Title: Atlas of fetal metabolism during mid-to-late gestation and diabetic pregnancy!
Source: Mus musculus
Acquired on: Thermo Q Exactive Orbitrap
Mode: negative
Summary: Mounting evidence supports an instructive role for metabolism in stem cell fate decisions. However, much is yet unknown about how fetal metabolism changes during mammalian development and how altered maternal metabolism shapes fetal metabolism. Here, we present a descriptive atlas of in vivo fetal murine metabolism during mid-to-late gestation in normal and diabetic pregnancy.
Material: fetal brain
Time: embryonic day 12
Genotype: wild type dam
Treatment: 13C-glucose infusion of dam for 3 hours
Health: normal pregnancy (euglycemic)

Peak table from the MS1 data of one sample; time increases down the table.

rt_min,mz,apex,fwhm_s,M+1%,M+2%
9.65,254.9897,1.5e5,19,-,-
9.65,264.0379,1.1e5,19,-,-
9.65,135.0106,1.1e5,38,-,-
9.65,182.9346,1.0e5,51,-,-
9.65,282.0273,8.9e4,22,-,-
9.65,318.9986,5.4e4,16,-,-
9.65,583.9620,4.8e4,25,-,-
9.65,467.0418,4.6e4,16,-,-
9.65,308.9766,4.5e4,19,-,-
9.65,135.0696,3.9e4,35,-,-
9.65,766.0137,3.9e4,16,49,-
9.65,184.9318,3.3e4,119,-,-
9.65,538.9464,3.0e4,19,-,-
9.65,94.9687,1.9e4,218,-,-
9.65,230.9847,1.7e4,151,-,-
9.70,356.9974,1.2e5,19,36,25
9.70,742.0645,8.8e4,19,26,-
9.70,313.0330,6.4e4,35,-,-
9.70,363.0178,6.0e4,19,-,-
9.70,373.0980,5.8e4,16,-,-
9.70,135.0487,4.3e4,16,-,-
9.70,360.0075,4.2e4,16,-,-
9.70,587.9349,3.0e4,25,-,-
9.70,309.5047,2.7e4,13,-,-
9.70,317.0973,2.7e4,16,-,-
9.70,550.9371,2.6e4,32,-,-
9.70,748.0515,2.6e4,19,-,-
9.70,198.9865,2.5e4,16,-,-
9.70,551.9362,1.6e4,22,-,-
9.76,184.9661,5.1e4,32,-,-
9.76,393.0054,5.0e4,19,-,-
9.76,647.9117,4.4e4,38,-,-
9.76,310.9868,3.2e4,45,-,-
9.76,396.0147,3.0e4,16,-,-
9.76,339.0344,2.8e4,29,-,-
9.76,565.9132,2.3e4,26,-,-
9.76,275.0868,2.3e4,13,-,-
9.81,500.0799,1.5e5,16,-,-
9.81,194.9041,1.1e5,32,-,-
9.81,274.1394,9.9e4,23,-,-
9.81,407.0506,4.9e4,16,-,-
9.81,349.0522,4.5e4,26,-,-
9.81,302.1454,4.3e4,19,-,-
9.81,388.9634,3.2e4,22,-,-
9.81,314.8783,2.0e4,13,-,-
9.81,254.0326,1.6e4,13,-,-
9.81,114.9562,1.6e4,519,-,-
9.86,511.1019,1.1e5,16,-,-
9.86,182.9541,8.4e4,71,-,-
9.86,563.1093,5.0e4,13,36,-
9.86,149.0072,4.2e4,29,-,-
9.86,262.9614,2.9e4,26,-,-
9.86,569.1295,2.6e4,13,-,-
9.86,237.9868,2.2e4,19,-,-
9.86,282.9609,2.0e4,16,-,-
9.86,215.0546,1.5e4,20,-,-
9.86,198.9160,1.2e4,13,-,-
9.86,94.9757,1.2e4,20,-,-
9.92,489.0733,1.9e5,13,26,19
9.92,607.1708,1.2e5,16,-,-
9.92,492.0834,1.1e5,13,-,-
9.92,461.0244,1.1e5,16,-,-
9.92,325.0632,1.0e5,16,-,-
9.92,130.0310,8.7e4,16,-,-
9.92,443.0139,7.2e4,13,-,-
9.92,423.0398,4.3e4,13,-,-
9.92,154.9732,3.8e4,16,-,-
9.92,158.9422,3.7e4,23,-,-
9.92,289.9932,3.1e4,20,-,-
9.92,495.1077,2.9e4,16,-,-
9.92,326.9790,2.8e4,13,-,-
9.92,288.0819,2.7e4,16,-,-
9.92,180.9504,2.1e4,19,-,-
9.92,475.0846,2.1e4,13,-,-
9.92,145.0124,1.9e4,42,-,-
9.92,265.9716,1.9e4,16,-,-
9.97,330.0212,2.3e5,20,9,-
9.97,190.0339,2.2e5,17,6,-
9.97,187.9939,2.0e5,29,-,-
9.97,168.9794,9.9e4,20,-,-
9.97,516.0840,4.9e4,13,-,-
9.97,252.9228,2.8e4,16,-,-
9.97,303.1379,2.7e4,20,-,-
9.97,182.0079,2.7e4,20,-,-
9.97,258.0368,1.9e4,29,-,-
9.97,286.0114,1.2e4,16,-,-
9.97,72.9680,1.1e4,43,-,-
10.03,338.0643,1.5e5,20,-,-
10.03,184.9662,4.3e4,26,-,-
10.03,195.0063,4.0e4,17,-,-
10.03,629.5278,2.1e4,20,-,-
10.03,331.0698,1.6e4,29,-,-
10.08,289.0662,1.8e5,17,-,-
10.08,569.5480,1.0e5,20,47,-
10.08,200.9846,7.6e4,26,-,-
10.08,313.0022,7.3e4,39,-,-
10.08,118.9968,4.9e4,42,-,-
10.08,580.5386,4.7e4,17,52,-
10.08,271.0557,4.2e4,13,-,-
10.08,182.9287,3.1e4,98,-,-
10.08,753.0785,3.0e4,30,-,-
10.08,140.0698,2.9e4,65,-,-
10.08,184.0595,2.7e4,49,-,-
10.08,618.5351,2.3e4,23,-,-
10.08,281.2470,1.8e4,69,-,-
10.08,747.0678,1.4e4,20,-,-
10.08,226.9524,1.2e4,153,-,-
10.14,667.0606,2.1e5,17,48,47
10.14,306.0649,2.0e5,17,30,-
10.14,731.0975,1.3e5,30,28,16
10.14,182.9897,9.0e4,83,-,-
10.14,917.2150,9.0e4,17,83,-
10.14,655.1061,7.9e4,23,30,-
10.14,649.0944,7.1e4,20,37,34
10.14,966.2032,4.7e4,13,63,-
10.14,333.0266,4.5e4,17,-,-
10.14,380.0127,4.4e4,20,-,-
10.14,306.5723,3.9e4,17,-,-
10.14,203.0417,3.6e4,13,-,-
10.14,318.0923,3.5e4,17,-,-
10.14,152.7865,3.4e4,17,-,-
10.14,304.0592,3.0e4,13,-,-
10.14,977.1943,3.0e4,13,-,-
10.14,630.1150,2.9e4,17,-,-
10.14,184.9511,2.8e4,195,-,-
10.14,966.7050,2.5e4,13,117,-
10.14,639.1004,2.4e4,13,-,-
10.14,171.0754,2.2e4,103,-,-
10.14,875.6244,2.1e4,17,115,-
10.14,248.0220,1.9e4,26,-,-
10.14,185.1530,1.9e4,534,-,-
10.14,184.8928,1.8e4,108,-,-
10.14,152.5329,1.7e4,13,-,-
10.14,610.9387,1.6e4,13,-,-
10.14,203.0543,1.4e4,36,-,-
10.14,160.9476,1.2e4,20,-,-
10.19,320.0603,1.1e5,16,36,-
10.19,822.2281,4.6e4,20,35,-
10.19,322.0671,4.6e4,16,-,-
10.19,928.7075,4.0e4,13,-,-
10.19,334.0243,3.6e4,13,-,-
10.19,307.1495,3.6e4,36,-,-
10.19,156.0031,2.9e4,16,-,-
10.19,641.1044,2.4e4,13,-,-
10.19,254.9802,2.1e4,20,-,-
10.19,118.0492,1.5e4,43,-,-
10.19,198.9902,1.2e4,26,-,-
10.24,744.0795,1.8e5,20,28,10
10.24,588.0713,1.4e5,20,30,19
10.24,371.5360,1.3e5,20,23,-
10.24,353.0023,1.2e5,20,-,-
10.24,356.3852,9.6e4,16,39,-
10.24,182.9370,9.1e4,33,-,-
10.24,209.9742,7.0e4,20,-,-
10.24,205.0335,4.5e4,23,-,-
10.24,88.9769,4.1e4,13,-,-
10.24,554.1196,4.0e4,16,-,-
10.24,267.0372,3.5e4,19,-,-
10.24,175.9968,3.5e4,13,-,-
10.24,293.5324,3.1e4,20,-,-
10.24,275.0866,3.0e4,13,-,-
10.24,132.9932,3.0e4,16,-,-
10.24,184.9336,2.9e4,59,-,-
10.24,682.1070,2.5e4,20,56,-
10.24,105.9341,2.4e4,134,-,-
10.24,340.9286,1.9e4,13,-,-
10.24,138.9858,1.8e4,23,-,-
10.24,671.0758,1.6e4,17,-,-
10.24,119.0331,1.6e4,503,-,-
10.24,269.2472,1.3e4,36,-,-
10.24,139.0130,1.2e4,23,-,-
10.24,133.0164,1.2e4,146,-,-
10.24,141.0902,1.1e4,29,-,-
10.30,610.1094,1.7e5,16,-,-
10.30,288.9481,1.7e5,19,-,-
10.30,194.9042,1.6e5,20,-,-
10.30,204.9972,1.6e5,26,-,-
10.30,262.9518,9.4e4,16,-,-
10.30,186.9632,8.2e4,19,-,-
10.30,182.9555,7.9e4,42,-,-
10.30,270.9374,6.0e4,19,-,-
10.30,304.5514,5.0e4,16,-,-
10.30,287.9516,4.7e4,19,-,-
10.30,300.0377,4.2e4,13,-,-
10.30,366.9246,3.8e4,19,-,-
10.30,714.2402,3.5e4,16,-,-
10.30,110.9682,3.4e4,13,-,-
10.30,228.9195,3.2e4,16,-,-
10.30,289.9474,2.1e4,13,-,-
10.30,304.0771,1.9e4,16,-,-
10.30,671.1154,1.8e4,16,-,-
10.30,546.0714,1.8e4,13,-,-
10.30,201.0389,1.7e4,16,-,-
10.30,348.9138,1.7e4,16,-,-
10.30,252.4759,1.3e4,13,-,-
10.36,201.1340,1.1e5,26,-,-
10.36,246.0604,9.4e4,16,-,-
10.36,208.9358,4.9e4,13,-,-
10.36,465.9792,4.8e4,26,-,-
10.36,244.9510,4.4e4,16,-,-
